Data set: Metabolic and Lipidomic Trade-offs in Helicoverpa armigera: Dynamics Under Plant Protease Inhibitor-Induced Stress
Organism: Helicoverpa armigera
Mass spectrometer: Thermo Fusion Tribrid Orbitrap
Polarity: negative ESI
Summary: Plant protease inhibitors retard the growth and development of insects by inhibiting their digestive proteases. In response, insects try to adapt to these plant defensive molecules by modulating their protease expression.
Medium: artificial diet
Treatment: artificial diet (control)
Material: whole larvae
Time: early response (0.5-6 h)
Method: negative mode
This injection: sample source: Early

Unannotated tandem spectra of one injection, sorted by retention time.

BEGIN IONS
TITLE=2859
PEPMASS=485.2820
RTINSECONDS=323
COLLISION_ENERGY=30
485.282 100
364.317 1
266.045 1
218.820 1
203.154 1
161.035 1
112.985 2
END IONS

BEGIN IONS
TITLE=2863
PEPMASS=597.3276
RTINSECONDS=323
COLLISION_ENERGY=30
590.761 43
485.281 100
455.196 38
396.705 41
375.690 49
283.105 44
151.040 67
144.898 42
100.933 48
95.104 45
END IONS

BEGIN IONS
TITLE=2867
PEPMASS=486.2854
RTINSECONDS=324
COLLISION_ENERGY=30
486.286 100
280.221 4
254.208 4
222.277 4
169.827 3
158.189 3
138.138 4
133.015 4
END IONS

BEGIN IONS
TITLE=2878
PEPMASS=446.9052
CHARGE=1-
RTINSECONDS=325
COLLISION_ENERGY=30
242.943 7
174.956 100
146.961 4
END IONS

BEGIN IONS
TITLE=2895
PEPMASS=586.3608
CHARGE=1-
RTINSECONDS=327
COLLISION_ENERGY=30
299.689 6
295.312 8
280.236 16
279.251 6
279.233 13
278.126 59
277.123 100
266.909 7
252.093 6
244.738 7
218.122 10
217.119 18
213.973 6
208.014 6
192.236 7
178.935 7
146.082 24
138.006 6
130.946 6
130.033 10
END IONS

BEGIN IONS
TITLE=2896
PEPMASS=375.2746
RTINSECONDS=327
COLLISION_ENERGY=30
367.044 5
309.306 5
280.071 5
170.944 4
112.985 21
111.936 4
107.042 5
102.957 100
95.015 4
78.959 8
END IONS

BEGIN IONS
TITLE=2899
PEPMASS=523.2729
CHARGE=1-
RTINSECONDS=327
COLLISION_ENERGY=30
523.273 100
394.234 3
307.264 65
307.244 3
167.203 3
156.019 3
112.985 11
102.915 2
88.045 2
79.957 4
END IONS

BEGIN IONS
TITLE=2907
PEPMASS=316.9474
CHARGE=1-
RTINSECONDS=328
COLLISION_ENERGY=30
112.985 100
END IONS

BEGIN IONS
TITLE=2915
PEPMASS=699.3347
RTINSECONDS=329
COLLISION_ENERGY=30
335.947 8
299.948 9
158.975 79
100.933 100
END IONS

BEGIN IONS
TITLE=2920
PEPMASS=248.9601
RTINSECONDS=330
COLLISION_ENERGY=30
173.488 16
112.985 100
END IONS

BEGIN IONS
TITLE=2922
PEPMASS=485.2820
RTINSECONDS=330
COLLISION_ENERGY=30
485.282 100
390.168 2
385.244 2
298.044 2
266.779 2
250.293 2
226.065 2
214.251 2
213.246 2
162.154 1
112.985 3
98.054 1
END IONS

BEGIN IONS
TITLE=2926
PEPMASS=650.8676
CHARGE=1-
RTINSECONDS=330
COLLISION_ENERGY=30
396.458 4
375.913 5
327.294 5
314.750 5
310.930 11
307.274 4
286.985 5
242.943 100
191.185 5
182.021 4
174.956 84
173.815 4
161.827 5
107.866 4
79.968 4
END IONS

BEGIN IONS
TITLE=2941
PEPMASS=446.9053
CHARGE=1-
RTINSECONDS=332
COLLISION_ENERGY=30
242.943 8
174.956 100
146.961 4
END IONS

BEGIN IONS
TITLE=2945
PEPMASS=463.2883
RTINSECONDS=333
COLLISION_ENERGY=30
463.288 100
453.521 2
409.193 3
210.252 2
190.928 3
174.956 10
146.938 4
113.051 2
96.960 21
90.110 2
END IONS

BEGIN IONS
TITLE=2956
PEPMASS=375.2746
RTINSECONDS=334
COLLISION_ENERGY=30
340.812 4
170.944 7
112.985 17
102.957 100
96.969 5
END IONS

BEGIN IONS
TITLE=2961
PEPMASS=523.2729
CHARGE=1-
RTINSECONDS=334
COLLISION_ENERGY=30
523.273 100
457.856 6
338.283 5
307.264 78
306.308 5
292.167 5
188.107 5
112.985 18
END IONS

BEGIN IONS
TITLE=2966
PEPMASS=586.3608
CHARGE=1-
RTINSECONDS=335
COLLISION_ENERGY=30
532.944 16
493.557 15
280.237 27
278.126 60
277.122 100
231.114 16
148.878 18
148.863 19
148.856 25
148.849 42
148.841 40
148.833 90
148.825 49
148.817 33
148.809 29
118.124 17
112.985 20
END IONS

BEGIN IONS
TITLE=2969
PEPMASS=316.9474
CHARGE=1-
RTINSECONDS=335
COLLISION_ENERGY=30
112.985 100
END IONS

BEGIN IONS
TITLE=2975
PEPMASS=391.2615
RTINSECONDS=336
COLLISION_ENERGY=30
359.218 12
327.046 14
322.816 13
284.718 13
254.927 29
254.914 18
253.080 14
252.241 16
214.887 12
186.939 100
186.929 70
120.946 11
102.956 37
102.950 13
END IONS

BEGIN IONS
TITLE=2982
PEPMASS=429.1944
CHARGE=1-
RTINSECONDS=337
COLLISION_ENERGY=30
278.252 5
263.107 5
238.211 6
236.105 8
221.154 5
211.143 5
157.011 9
148.850 6
148.845 10
148.839 9
148.833 28
148.826 10
148.821 10
148.809 7
146.946 5
100.933 100
99.925 8
89.024 6
86.872 6
END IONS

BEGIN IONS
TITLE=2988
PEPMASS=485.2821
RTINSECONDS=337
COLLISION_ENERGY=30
485.282 100
407.857 2
361.269 1
230.979 1
END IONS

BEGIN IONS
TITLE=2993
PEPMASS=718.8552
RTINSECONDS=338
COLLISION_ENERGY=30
628.740 5
589.974 5
584.537 6
477.021 6
384.125 6
378.920 7
356.372 5
341.784 5
320.734 6
310.931 30
262.029 6
242.943 100
174.956 65
150.056 5
135.176 5
121.093 5
END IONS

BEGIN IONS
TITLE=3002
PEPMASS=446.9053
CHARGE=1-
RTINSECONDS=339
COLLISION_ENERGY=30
242.943 9
174.956 100
146.961 6
END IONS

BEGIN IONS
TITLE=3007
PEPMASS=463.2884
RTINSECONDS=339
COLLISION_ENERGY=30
463.288 100
190.928 8
175.942 4
174.955 16
161.822 4
146.938 12
137.071 3
112.985 3
103.856 3
96.960 19
END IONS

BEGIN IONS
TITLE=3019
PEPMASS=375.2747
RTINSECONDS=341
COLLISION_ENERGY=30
359.155 7
291.091 5
170.944 8
133.887 4
112.985 23
102.957 100
78.959 6
END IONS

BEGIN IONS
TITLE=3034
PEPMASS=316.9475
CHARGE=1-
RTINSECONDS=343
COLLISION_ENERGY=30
112.985 100
END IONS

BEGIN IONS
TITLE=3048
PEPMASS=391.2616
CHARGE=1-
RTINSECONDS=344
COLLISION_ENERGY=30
254.926 40
186.939 89
186.929 100
102.956 21
98.993 12
94.992 16
END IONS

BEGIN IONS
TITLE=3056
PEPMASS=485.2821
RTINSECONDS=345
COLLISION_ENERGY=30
485.283 100
269.249 8
249.722 2
248.215 2
236.734 2
235.814 2
230.903 2
179.189 2
169.002 2
112.985 3
104.124 3
END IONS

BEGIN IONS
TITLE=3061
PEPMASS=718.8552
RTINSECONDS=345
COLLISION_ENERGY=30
504.525 9
454.338 10
310.930 28
281.247 11
266.022 9
250.193 8
242.944 100
174.956 50
123.137 8
112.985 18
96.069 9
END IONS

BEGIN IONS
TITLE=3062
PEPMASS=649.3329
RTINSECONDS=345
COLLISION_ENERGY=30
533.398 15
513.359 34
455.763 15
453.338 43
409.345 17
269.812 17
187.176 16
148.872 15
148.864 25
148.857 24
148.848 30
148.841 42
148.832 86
148.824 42
148.816 34
148.808 17
112.985 100
104.954 35
END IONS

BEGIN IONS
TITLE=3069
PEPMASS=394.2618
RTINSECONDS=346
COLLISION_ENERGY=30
208.224 89
162.137 66
161.923 82
145.941 100
89.009 71
80.030 84
END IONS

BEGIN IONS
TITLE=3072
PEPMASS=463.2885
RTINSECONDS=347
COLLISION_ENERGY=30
463.288 100
314.929 5
280.223 4
269.234 4
262.710 4
209.002 5
190.928 16
174.956 21
158.978 5
158.183 5
146.938 11
96.960 24
END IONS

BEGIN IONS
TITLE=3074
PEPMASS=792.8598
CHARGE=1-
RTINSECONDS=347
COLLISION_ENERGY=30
248.961 82
117.849 33
112.985 100
102.123 37
END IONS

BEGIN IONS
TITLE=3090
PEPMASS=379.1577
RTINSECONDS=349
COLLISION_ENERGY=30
379.158 37
361.148 8
343.137 6
335.168 12
317.157 14
174.956 84
146.961 20
116.928 100
100.933 32
99.926 35
84.938 21
END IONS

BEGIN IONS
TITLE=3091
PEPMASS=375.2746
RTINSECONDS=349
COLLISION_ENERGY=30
264.304 5
217.085 7
165.944 6
159.816 5
133.115 5
112.985 24
102.957 100
END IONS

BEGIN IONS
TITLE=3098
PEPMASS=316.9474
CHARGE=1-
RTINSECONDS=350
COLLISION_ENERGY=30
112.985 100
END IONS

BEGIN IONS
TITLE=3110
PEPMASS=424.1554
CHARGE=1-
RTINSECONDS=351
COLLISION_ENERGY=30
379.158 43
361.147 6
343.137 6
335.168 5
317.158 9
148.855 4
148.849 5
148.844 6
148.838 6
148.831 17
148.825 6
148.819 6
148.814 4
144.923 15
116.928 35
100.933 100
99.926 81
84.938 5
END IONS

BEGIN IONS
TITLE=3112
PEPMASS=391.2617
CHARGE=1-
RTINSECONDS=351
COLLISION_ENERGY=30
314.013 9
304.265 11
254.927 63
248.829 9
186.939 100
186.929 92
136.171 10
112.985 10
102.956 16
END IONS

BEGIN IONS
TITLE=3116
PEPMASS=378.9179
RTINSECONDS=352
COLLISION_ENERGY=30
317.158 5
174.956 100
146.961 17
116.928 36
100.933 11
99.926 13
84.938 6
END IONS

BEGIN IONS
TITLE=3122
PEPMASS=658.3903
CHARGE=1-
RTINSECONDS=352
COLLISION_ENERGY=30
379.158 100
361.148 15
343.136 4
335.168 5
317.156 4
116.928 13
112.985 4
100.933 4
99.925 7
END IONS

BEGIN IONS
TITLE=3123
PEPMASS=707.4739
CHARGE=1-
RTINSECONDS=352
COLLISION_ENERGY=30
650.373 88
458.387 78
417.086 78
406.918 100
267.220 79
227.009 94
195.153 80
147.947 76
END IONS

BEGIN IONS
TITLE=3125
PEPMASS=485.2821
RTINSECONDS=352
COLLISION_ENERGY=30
485.285 100
482.073 3
409.010 3
402.495 3
367.030 5
309.008 3
274.978 3
269.248 17
248.989 3
200.102 2
186.805 3
112.986 4
END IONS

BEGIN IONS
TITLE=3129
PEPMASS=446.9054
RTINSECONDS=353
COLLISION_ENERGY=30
242.943 9
174.956 100
146.961 5
END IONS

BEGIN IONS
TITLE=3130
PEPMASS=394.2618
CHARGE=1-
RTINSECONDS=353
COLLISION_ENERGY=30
370.332 38
359.307 47
212.877 42
189.931 45
145.941 100
130.174 38
130.087 80
102.891 45
99.937 52
END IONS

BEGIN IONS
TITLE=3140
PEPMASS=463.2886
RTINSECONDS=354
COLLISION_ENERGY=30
463.288 100
452.063 5
211.765 5
200.067 4
190.928 14
174.956 29
146.938 13
122.092 5
100.858 4
96.960 26
96.119 5
78.958 4
END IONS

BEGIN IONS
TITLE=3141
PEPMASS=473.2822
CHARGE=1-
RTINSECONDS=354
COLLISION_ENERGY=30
473.282 100
426.878 4
406.734 3
223.276 3
141.895 3
END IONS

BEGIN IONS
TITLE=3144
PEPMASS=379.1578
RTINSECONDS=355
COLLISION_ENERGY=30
379.158 36
361.148 9
343.137 9
335.168 12
317.158 15
174.956 64
146.961 14
116.928 100
100.933 34
99.926 40
84.938 18
END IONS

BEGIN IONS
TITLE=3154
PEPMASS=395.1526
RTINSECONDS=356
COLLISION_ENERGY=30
363.187 7
363.163 100
345.154 14
292.363 5
277.218 8
255.900 5
208.143 6
190.929 12
174.956 19
146.938 24
128.133 5
102.949 10
100.934 27
END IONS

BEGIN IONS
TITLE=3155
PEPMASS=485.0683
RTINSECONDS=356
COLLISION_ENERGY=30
387.033 37
367.028 65
335.186 27
328.223 26
309.006 47
307.011 100
304.044 24
288.999 48
269.249 59
269.030 25
248.988 57
240.999 50
230.977 45
END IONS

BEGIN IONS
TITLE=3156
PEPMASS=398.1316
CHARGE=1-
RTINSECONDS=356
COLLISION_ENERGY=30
362.155 66
274.205 26
256.796 25
221.128 24
204.121 28
184.028 22
118.899 100
105.124 27
103.912 37
99.925 56
99.054 24
END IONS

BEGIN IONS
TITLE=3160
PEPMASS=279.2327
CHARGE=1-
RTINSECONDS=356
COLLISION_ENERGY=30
279.233 100
261.222 1
END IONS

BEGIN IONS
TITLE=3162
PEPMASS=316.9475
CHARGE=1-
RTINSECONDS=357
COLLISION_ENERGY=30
112.985 100
END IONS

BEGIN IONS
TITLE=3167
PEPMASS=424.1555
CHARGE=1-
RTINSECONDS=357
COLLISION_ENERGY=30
412.754 3
379.158 40
361.148 5
343.136 6
342.752 3
335.168 6
317.157 9
254.252 4
197.106 3
144.923 16
116.928 31
100.933 100
100.040 3
99.926 69
85.967 3
84.938 3
END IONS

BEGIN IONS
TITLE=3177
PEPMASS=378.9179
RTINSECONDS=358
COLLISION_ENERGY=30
317.158 4
174.956 100
146.961 15
116.928 29
100.933 10
99.926 13
84.939 7
END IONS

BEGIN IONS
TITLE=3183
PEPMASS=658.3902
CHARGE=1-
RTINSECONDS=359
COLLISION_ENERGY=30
379.158 100
361.147 13
343.137 4
335.167 6
116.928 18
112.985 4
100.933 5
99.925 8
END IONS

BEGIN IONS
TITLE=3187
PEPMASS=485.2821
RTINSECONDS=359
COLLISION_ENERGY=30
485.283 100
455.480 5
441.252 5
437.818 4
387.035 6
370.081 5
367.028 10
327.016 5
307.011 5
289.000 5
269.248 10
248.988 8
240.998 6
230.979 4
224.989 4
157.956 4
112.985 5
END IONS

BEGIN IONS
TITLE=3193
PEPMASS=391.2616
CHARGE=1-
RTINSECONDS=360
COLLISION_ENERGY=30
273.721 17
254.928 25
254.915 23
196.210 13
194.932 13
186.939 100
186.929 82
131.062 12
102.956 29
94.979 13
END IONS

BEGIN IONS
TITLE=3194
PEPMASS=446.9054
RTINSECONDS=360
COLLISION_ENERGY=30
242.943 8
174.956 100
146.961 4
END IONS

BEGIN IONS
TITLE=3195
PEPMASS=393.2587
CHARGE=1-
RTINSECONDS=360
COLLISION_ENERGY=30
325.184 65
277.760 43
214.869 53
200.814 44
130.087 100
107.068 47
96.054 47
END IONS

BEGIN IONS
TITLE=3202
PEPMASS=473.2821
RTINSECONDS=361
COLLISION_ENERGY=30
473.282 100
380.937 3
290.909 4
152.051 4
END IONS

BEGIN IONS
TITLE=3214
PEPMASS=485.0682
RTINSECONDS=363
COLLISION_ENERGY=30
391.359 47
373.269 42
324.689 44
307.009 75
288.999 75
254.293 46
248.989 44
242.963 47
112.985 100
106.980 40
98.124 46
END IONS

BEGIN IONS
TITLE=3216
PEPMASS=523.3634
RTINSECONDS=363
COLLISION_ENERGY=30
475.906 18
447.399 16
435.957 17
307.264 56
279.232 85
261.135 25
248.960 16
220.089 16
195.800 17
187.097 43
180.973 21
125.097 72
118.131 16
112.985 100
END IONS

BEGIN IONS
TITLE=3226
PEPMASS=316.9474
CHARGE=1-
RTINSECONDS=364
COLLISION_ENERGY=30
112.985 100
END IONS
